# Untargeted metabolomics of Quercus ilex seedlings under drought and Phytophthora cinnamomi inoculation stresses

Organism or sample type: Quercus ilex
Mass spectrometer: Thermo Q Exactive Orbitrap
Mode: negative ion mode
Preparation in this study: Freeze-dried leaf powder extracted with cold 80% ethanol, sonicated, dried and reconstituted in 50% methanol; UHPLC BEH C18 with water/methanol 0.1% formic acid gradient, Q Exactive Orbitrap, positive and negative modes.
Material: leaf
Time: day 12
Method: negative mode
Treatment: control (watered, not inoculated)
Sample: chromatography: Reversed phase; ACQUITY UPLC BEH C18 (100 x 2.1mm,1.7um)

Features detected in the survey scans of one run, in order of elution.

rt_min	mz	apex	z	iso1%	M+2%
6.39	633.2547	2.0e6	1	33	19
6.39	599.2339	1.9e6	1	34	-
6.39	375.1656	1.7e6	1	20	28
6.39	501.1612	9.8e5	1	24	-
6.40	527.2339	4.6e6	1	28	-
6.40	512.2030	2.0e6	1	34	-
6.40	319.0771	1.5e6	-	-	-
6.40	315.1447	4.0e6	1	20	-
6.40	559.2180	2.2e6	1	30	-
6.40	585.3488	1.8e6	1	29	-
6.40	511.2398	1.6e6	1	31	-
6.40	567.2652	1.4e6	1	27	-
6.40	595.2218	1.2e6	1	26	-
6.41	555.2074	7.3e6	1	29	-
6.41	251.0898	6.1e6	1	12	-
6.41	655.2216	6.0e6	1	28	6
6.41	639.2055	1.9e6	1	29	-
6.41	451.1396	1.4e6	1	31	-
6.41	451.1608	9.7e5	1	25	-
6.41	725.3383	8.7e5	1	31	-
6.41	395.1918	5.1e6	1	21	-
6.41	463.1796	3.1e6	1	23	-
6.41	387.1446	2.4e6	1	30	-
6.41	121.1022	9.1e5	-	-	-
6.41	417.1764	9.0e5	1	29	-
6.42	487.2159	5.5e6	1	25	4
6.42	485.1274	1.7e6	1	23	-
6.42	497.1657	2.7e6	1	21	-
6.42	645.2761	1.3e6	-	-	-
6.42	561.2163	1.3e6	-	-	-
6.42	519.2064	1.0e6	1	26	-
6.42	409.1994	9.8e5	-	-	-
6.43	219.0636	9.3e6	1	11	-
6.43	675.2862	1.7e6	1	35	-
6.43	287.0507	2.3e6	-	-	-
6.43	317.0403	1.3e6	-	-	-
6.44	485.3342	1.5e6	1	28	-
6.44	507.2076	1.5e6	-	-	-
6.44	385.1501	8.7e5	1	22	-
6.44	525.2181	9.1e6	1	26	-
6.44	467.1917	9.4e5	1	31	-
6.45	187.0974	6.7e6	1	10	-
6.45	593.2057	2.1e6	1	32	-
6.45	775.2813	1.6e6	1	41	-
6.45	463.2185	1.1e6	1	22	-
6.45	437.1662	1.0e6	1	21	-
6.45	495.1870	3.2e6	1	26	-
6.45	577.2100	3.1e6	1	25	-
6.46	113.9887	8.1e6	-	-	-
6.46	485.2002	7.1e6	1	23	-
6.46	551.2704	3.1e6	1	29	-
6.46	507.2439	1.4e6	-	-	-
6.46	517.1918	5.6e6	1	26	-
6.46	447.0929	5.0e6	1	24	5
6.46	421.2804	2.3e6	-	-	-
6.47	461.2389	1.5e6	1	28	-
6.47	607.2216	1.2e6	1	21	-
6.48	539.2339	5.0e6	1	23	58
6.48	637.2344	4.6e6	1	29	7
6.48	367.1524	1.4e6	1	20	32
6.48	585.1794	8.7e5	1	24	-
6.48	429.1761	7.3e6	1	21	-
6.48	468.2323	4.9e6	1	23	-
6.48	493.2288	4.4e6	1	27	-
6.48	354.2394	2.0e6	1	22	-
6.48	745.2720	1.6e6	1	32	-
6.48	437.2388	1.1e6	1	24	-
6.48	813.2971	9.0e5	1	56	-
6.49	429.1535	2.3e6	1	19	7
6.49	791.2767	1.7e6	1	38	13
6.49	505.2273	1.0e6	1	28	-
6.50	497.2238	6.0e6	1	26	5
6.50	677.4928	2.6e6	1	42	-
6.50	181.0505	2.0e6	1	13	-
6.50	80.5017	1.6e6	-	-	-
6.50	80.3920	9.3e6	-	-	-
6.50	80.3911	6.6e6	-	-	-
6.50	80.5034	3.0e6	-	-	-
6.50	565.2107	1.8e6	1	25	-
6.50	789.4801	1.4e6	1	48	-
6.50	475.1818	1.1e6	1	26	-
6.50	811.4525	1.1e6	1	34	-
6.50	859.4760	1.1e6	1	50	-
6.51	80.3906	5.6e6	-	-	-
6.51	795.4325	4.5e6	1	49	14
6.51	740.4921	3.5e6	-	-	-
6.51	481.1713	3.1e6	1	29	-
6.51	80.5021	1.9e6	-	-	-
6.52	809.4481	6.8e6	1	57	-
6.52	427.1969	8.5e5	-	-	-
6.52	417.1763	4.4e6	1	17	-
6.52	965.6537	3.2e6	1	65	19
6.52	741.4955	1.5e6	1	26	-
6.53	401.1428	1.4e6	1	18	-
6.54	309.1317	8.7e6	1	15	-
6.54	385.1266	4.0e6	1	16	-
6.54	379.1971	2.4e6	1	17	-
6.54	377.1191	1.7e6	1	22	-
6.54	577.2497	1.4e6	1	30	-
6.54	627.1350	1.0e6	1	39	-
6.54	531.2438	9.1e5	1	23	-
6.54	481.2288	1.5e6	1	22	-
6.54	497.2028	1.2e6	1	31	-
6.54	511.2180	1.2e6	1	25	-
6.54	407.1085	1.0e6	-	-	-
6.54	387.0749	8.4e5	-	-	-
6.55	489.1036	8.2e6	1	26	6
6.55	645.2760	5.0e6	1	36	9
6.55	601.2123	9.6e5	1	34	-
6.55	537.1796	9.4e5	1	31	-
6.55	415.1971	8.2e6	1	23	2
6.55	483.1848	5.7e6	1	24	-
6.55	469.1924	1.7e6	1	25	-
6.56	130.9440	5.1e6	-	-	-
6.56	511.1450	6.1e6	1	25	5
6.56	543.2077	5.4e6	1	29	6
6.56	511.2391	2.4e6	1	27	-
6.56	512.2032	1.8e6	1	17	-
6.56	585.2344	1.1e6	1	31	-
6.57	387.1446	2.4e6	1	25	-
6.57	487.1816	9.8e5	1	27	-
6.57	435.2233	5.4e6	1	23	4
6.57	503.2111	2.5e6	1	25	-
6.57	601.2497	1.6e6	1	35	28
6.57	539.2130	1.3e6	1	32	-
6.57	501.1380	1.2e6	1	20	-
6.57	505.0987	1.0e6	1	31	-
6.57	639.2272	9.0e5	-	-	-
6.58	113.9887	7.9e6	-	-	-
6.58	78.9589	2.4e6	-	-	-
6.58	232.9442	1.2e6	-	-	-
6.59	489.2680	6.4e6	1	24	-
6.59	565.2497	1.2e6	-	-	-
6.59	507.2263	1.2e6	1	39	-
6.59	411.2516	1.0e6	1	27	34
6.59	375.2748	9.6e5	1	27	-
6.59	497.1660	2.4e6	1	25	-
6.59	485.1661	1.4e6	1	24	-
6.60	384.9349	4.9e6	-	-	-
6.60	555.2450	3.1e6	1	30	7
6.60	517.1898	2.6e6	1	23	-
6.60	547.2391	2.2e6	1	32	-
6.60	535.2391	1.6e6	1	33	-
6.60	475.1807	1.4e6	1	19	-
6.60	407.1921	9.4e5	1	31	-
6.60	559.2178	5.1e6	1	40	-
6.60	615.2444	3.1e6	1	38	10
6.60	685.2496	3.1e6	1	36	10
6.60	557.2232	2.4e6	1	34	-
6.60	623.2335	1.4e6	1	28	-
6.60	199.0974	1.3e6	-	-	-
6.60	539.2341	1.2e6	1	29	-
6.61	573.2176	2.7e6	1	28	-
6.61	555.1327	2.1e6	1	21	-
6.61	431.1556	1.4e6	1	24	-
6.62	645.1818	3.3e6	1	35	12
6.62	545.1865	2.4e6	1	30	-
6.62	585.2547	1.0e6	1	35	-
6.62	403.1606	9.2e5	1	22	-
6.62	575.2319	2.9e6	1	27	-
6.62	605.2220	1.1e6	1	25	-
6.62	715.2601	9.0e5	1	37	-
6.63	379.1971	1.4e6	1	24	-
6.63	455.2133	3.9e6	1	23	-
6.63	355.0820	1.6e6	1	24	-
6.63	397.1136	1.6e6	1	19	-
6.63	469.0749	1.2e6	1	27	-
6.63	131.9442	8.4e5	-	-	-
6.64	212.9107	1.4e6	-	-	-
6.64	327.2286	1.3e6	1	17	-
6.64	643.2217	9.8e5	1	38	-
6.64	597.1789	9.0e5	1	23	-
6.64	427.1970	8.6e5	1	23	-
6.64	130.9440	6.7e6	-	-	-
6.64	445.1689	5.4e6	1	20	-
6.64	597.1246	3.0e6	1	27	10
6.64	529.1918	2.1e6	1	30	11
6.64	723.1173	1.1e6	1	38	-
6.65	585.2339	7.4e6	1	32	-
6.65	164.9568	5.2e6	-	-	-
6.65	451.0880	1.5e6	1	23	-
6.65	555.2279	1.4e6	1	28	-
6.66	467.1920	1.4e6	1	29	-
6.66	527.2125	1.3e6	1	29	-
6.66	501.1955	1.2e6	1	23	-
6.66	557.0908	9.2e5	1	27	-
6.66	433.2077	6.7e6	1	21	-
6.66	581.1853	1.2e6	1	34	-
6.66	637.2108	1.0e6	1	32	-
6.66	415.1586	8.4e5	1	24	-
6.67	347.1708	7.5e6	1	19	2
6.67	523.2179	4.0e6	1	31	6
6.67	567.1139	3.8e6	1	33	8
6.67	513.2318	1.5e6	1	27	-
6.67	559.2013	9.1e5	1	32	-
6.67	505.2081	5.7e6	1	28	6
6.67	551.2706	2.6e6	1	28	6
6.67	521.2233	2.2e6	1	25	-
6.67	513.1968	1.8e6	1	26	-
6.67	511.1451	1.5e6	1	27	-
6.67	619.2009	1.4e6	1	33	-
6.67	551.2133	1.2e6	1	33	-
6.67	593.2428	9.8e5	1	25	-
6.67	601.2127	9.1e5	1	29	-
6.67	403.0279	8.7e5	-	-	-
6.68	525.2547	2.3e6	1	27	-
6.68	745.3073	1.2e6	1	43	-
6.68	507.1868	9.3e5	1	26	-
6.69	589.2499	3.7e6	1	32	7
6.69	479.2133	2.9e6	1	24	-
6.69	457.1714	1.8e6	1	26	-
6.69	657.2376	9.2e5	1	40	-
6.70	565.2497	1.8e6	1	26	-
6.70	539.2339	9.7e5	1	29	-
6.70	221.0793	4.8e6	1	11	-
6.70	627.1353	2.1e6	1	36	9
6.70	289.0661	8.9e5	-	-	-
6.71	112.9818	2.9e6	-	-	-
6.71	265.1055	2.2e6	1	9	-
6.71	565.1531	1.5e6	1	31	-
6.71	297.0742	1.3e6	-	-	-
6.71	213.1131	1.2e6	-	-	-
6.71	445.1480	1.2e6	1	19	-
6.71	263.1287	1.1e6	-	-	-
6.71	547.2011	1.1e6	-	-	-
6.71	157.0868	1.0e6	-	-	-
6.71	435.2238	1.0e6	1	18	-
6.71	557.2593	8.7e5	1	34	-
6.71	383.1476	8.6e5	-	-	-
6.71	429.1763	6.2e6	1	22	-
6.71	535.2028	2.6e6	1	26	-
6.71	489.1963	9.7e5	-	-	-
6.72	569.2229	9.8e5	1	35	-
6.72	547.2391	3.4e6	1	24	-
6.72	421.2078	1.6e6	1	19	-
6.72	481.1713	9.2e5	-	-	-
6.73	577.2111	5.3e6	1	28	-
6.73	561.1948	1.6e6	1	26	-
6.73	519.1138	1.2e6	1	25	-
6.73	663.2320	8.4e5	1	47	-
6.74	431.1921	4.4e6	-	-	-
6.74	645.2737	4.3e6	1	33	8
6.74	445.2441	2.7e6	1	24	-
6.74	405.2127	8.6e5	-	-	-
6.74	597.1246	2.7e6	1	33	9
6.74	585.3489	1.5e6	-	-	-
6.74	629.2579	1.2e6	1	33	-
6.74	503.1768	1.1e6	1	28	-
6.74	501.1953	9.1e5	1	25	-
6.75	415.1971	3.5e6	1	25	-
6.75	495.1621	2.3e6	1	25	-
6.75	525.2336	2.0e6	1	29	-
6.75	531.2062	1.7e6	1	25	-
6.75	610.1278	1.7e6	-	-	-
6.75	417.1764	1.4e6	1	28	-
6.75	483.1851	1.1e6	1	30	-
6.75	621.2160	4.2e6	1	32	-
6.75	585.2340	3.2e6	1	35	-
6.75	520.9094	1.0e6	-	-	-
6.75	533.2597	9.4e5	1	24	-
6.75	455.1711	8.8e5	1	28	-
6.75	443.2283	8.4e5	-	-	-
6.76	585.1799	4.8e6	1	26	-
6.76	463.2184	4.3e6	1	24	-
6.76	569.1639	1.4e6	1	28	-
6.76	471.1869	1.1e6	1	37	-
6.76	551.2340	1.0e6	1	24	-
6.76	345.1551	9.1e5	-	-	-
6.76	341.1237	8.6e5	-	-	-
6.76	535.2390	2.7e6	1	26	-
6.76	461.2390	2.2e6	1	22	-
6.77	579.2269	4.4e6	1	27	6
6.77	92.9554	2.8e6	-	-	-
6.77	643.2383	2.0e6	1	36	8
6.78	583.2393	4.4e6	1	30	-
6.78	423.2962	4.3e6	1	25	-
6.78	509.1661	1.3e6	1	32	-
6.78	387.1658	1.2e6	1	19	-
6.79	491.2837	4.8e6	1	25	5
6.79	92.9560	4.2e6	-	-	-
6.79	908.5166	2.5e6	-	-	-
6.79	853.5765	1.7e6	1	58	-
6.79	523.2391	1.1e6	1	27	-
6.79	826.5576	7.5e6	1	49	40
6.79	888.5578	6.7e6	1	47	14
6.79	92.9572	6.1e6	-	-	-
6.79	93.0687	2.1e6	-	-	-
6.79	93.0668	1.6e6	-	-	-
6.79	651.2265	1.3e6	1	31	-
6.79	972.5617	9.2e5	1	47	-
6.80	790.5758	1.7e6	1	35	-
6.80	293.0489	1.9e6	1	12	-
6.80	909.5195	1.4e6	-	-	-
6.81	185.1181	6.7e6	1	12	-
6.81	495.1869	2.4e6	1	25	-
6.81	549.2548	4.0e6	1	28	-
6.81	922.5323	3.8e6	1	66	22
6.81	152.9779	1.9e6	-	-	-
6.81	589.2486	1.9e6	1	29	-
6.81	489.1037	1.4e6	-	-	-
6.81	443.1921	9.9e5	1	25	-
6.83	199.0974	2.4e6	1	11	-
6.83	467.3234	9.1e5	1	34	-
6.83	497.1664	6.7e6	1	28	-
6.83	519.2077	3.2e6	1	22	-
6.83	603.2445	1.9e6	1	33	9
6.83	581.3164	1.3e6	1	33	-
6.84	477.2338	1.3e6	1	33	-
6.84	965.3866	8.8e5	1	47	-
6.84	113.9887	8.0e6	-	-	-
6.84	585.2341	1.7e6	1	36	-
6.85	427.1969	1.4e6	1	30	-
6.85	631.2397	9.2e5	1	36	-
6.85	557.2604	1.9e6	1	25	-
6.86	561.1950	1.7e6	1	27	-
6.86	520.9093	1.2e6	-	-	-
6.86	475.2186	1.1e6	-	-	-
6.86	625.2490	9.1e5	-	-	-
6.86	551.2131	2.9e6	-	-	-
6.86	641.2810	1.9e6	1	36	-
6.87	577.2109	5.7e6	1	26	-
6.87	395.1473	1.9e6	1	20	-
6.87	569.2595	1.9e6	1	32	-
6.87	499.1814	3.7e6	1	28	-
6.87	421.2805	2.9e6	1	23	-
6.87	405.2127	1.2e6	1	23	-
6.88	431.1920	6.5e6	-	-	-
6.88	555.2442	4.2e6	1	31	-
6.88	489.2680	4.2e6	1	23	-
6.88	567.3383	2.2e6	1	30	-
6.88	181.0869	2.0e6	1	14	-
6.88	547.2020	1.4e6	1	28	-
6.88	623.2316	1.4e6	1	29	-
6.88	214.1447	1.4e6	1	14	-
6.88	635.3256	1.1e6	-	-	-
6.88	552.2167	9.5e5	-	-	-
6.89	671.2923	9.6e5	1	36	-
6.89	479.2136	9.3e5	1	24	-
6.90	577.2863	7.3e6	1	32	-
6.90	645.2737	2.4e6	1	33	-
6.90	575.2701	1.9e6	-	-	-
6.90	419.1922	1.9e6	1	22	-
6.90	539.1763	1.9e6	1	27	-
6.90	581.2235	1.8e6	1	29	18
6.90	241.1444	1.8e6	1	16	-
6.90	513.1604	1.7e6	1	29	-
6.90	432.1955	1.6e6	1	18	-
6.90	495.1642	5.8e6	1	22	-
6.90	459.1870	3.1e6	1	25	-
6.90	625.1509	1.5e6	1	29	-
6.91	577.1223	2.5e6	1	31	10
6.91	413.1450	2.4e6	1	25	-
6.91	641.1670	2.3e6	1	26	-
6.91	965.3869	1.7e6	1	43	17
6.91	389.1815	1.1e6	1	21	-
6.91	481.1325	1.1e6	1	31	-
6.91	591.1381	4.7e6	1	33	7
6.91	522.1827	1.9e6	1	23	-
6.92	563.2328	9.8e5	-	-	-
6.92	617.2440	8.5e5	-	-	-
6.92	113.9887	7.5e6	-	-	-
6.92	585.2541	3.9e6	1	33	-
6.93	481.2078	6.2e6	1	25	-
6.93	609.1247	4.0e6	1	38	9
6.93	477.2338	2.1e6	1	22	-
6.93	569.3542	1.7e6	1	37	-
6.93	281.1028	1.2e6	1	18	-
6.93	583.3336	9.5e5	1	32	-
6.93	515.1763	8.6e5	-	-	-
6.93	595.2005	2.8e6	1	30	-
6.94	405.1764	1.9e6	1	23	-
6.94	571.2391	1.7e6	1	33	-
6.94	511.1813	1.6e6	-	-	-
6.94	553.2286	1.3e6	1	36	-
6.94	463.2551	9.5e5	-	-	-
6.94	130.9440	7.0e6	-	-	-
6.94	513.2311	5.2e6	1	24	4
6.94	517.1321	3.9e6	1	26	5
6.94	607.2002	1.4e6	1	42	-
6.94	529.1921	1.1e6	1	31	15
6.95	489.1038	5.0e6	1	28	6
6.95	549.2549	4.5e6	1	29	-
6.95	597.2548	9.9e5	1	35	-
6.95	445.1690	5.1e6	1	19	4
6.96	271.0611	1.3e6	1	20	-
6.96	440.3126	8.7e5	-	-	-
6.97	577.2115	2.5e6	1	30	-
6.97	615.2077	1.8e6	1	38	11
6.97	113.9887	7.9e6	-	-	-
6.97	551.2709	2.3e6	1	32	-
6.97	619.2594	1.0e6	1	25	-
6.98	591.3017	9.2e5	1	34	-
6.99	537.2338	3.8e6	-	-	-
6.99	510.2272	2.7e6	1	10	-
6.99	551.2353	1.0e6	1	30	-
6.99	481.2288	4.6e6	1	20	-
6.99	629.1870	2.7e6	1	37	-
6.99	461.2390	2.0e6	1	23	-
6.99	421.2806	1.9e6	-	-	-
7.00	511.1812	2.2e6	1	33	-
